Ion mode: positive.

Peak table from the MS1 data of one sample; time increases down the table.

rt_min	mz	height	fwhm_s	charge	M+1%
0.08	107.952	8.1e0	6	-	-
0.08	145.933	2.9e1	6	-	-
0.08	154.967	7.1e0	4	-	-
0.09	158.003	1.7e1	6	-	-
0.09	129.042	7.0e0	3	-	-
0.10	241.888	2.2e1	3	-	-
0.11	112.962	1.5e1	8	-	-
0.12	117.937	3.0e1	7	-	-
0.14	163.939	1.1e1	6	-	-
0.17	128.953	5.0e1	31	-	-
0.17	303.879	9.9e0	3	-	-
0.17	140.960	6.5e0	4	-	-
0.18	114.973	1.0e1	5	-	-
0.19	158.006	1.2e1	4	-	-
0.21	143.961	2.9e1	12	-	-
0.21	130.011	8.1e0	4	-	-
0.24	107.949	1.4e1	4	-	-
0.24	303.887	8.1e0	5	-	-
0.25	100.934	7.1e0	6	-	-
0.25	111.971	7.1e0	3	-	-
0.26	115.968	9.1e0	4	-	-
0.27	118.943	1.5e1	9	-	-
0.27	102.015	1.3e1	8	-	-
0.27	101.964	7.1e0	8	-	-
0.27	115.960	6.1e0	6	-	-
0.29	186.957	3.1e1	11	-	-
0.31	145.928	2.9e1	4	-	-
0.33	112.960	1.8e1	6	-	-
0.34	107.954	1.2e1	24	-	-
0.34	184.987	6.1e0	5	-	-
0.35	117.940	3.0e1	4	-	-
0.35	261.867	6.1e0	5	-	-
0.36	158.001	2.1e1	7	-	-
0.39	117.937	2.6e1	7	-	-
0.40	241.891	2.2e1	5	-	-
0.41	145.932	3.6e1	7	-	-
0.41	101.972	7.1e0	4	-	-
0.41	140.996	6.1e0	9	-	-
0.41	163.941	1.0e1	3	-	-
0.41	139.992	6.1e0	6	-	-
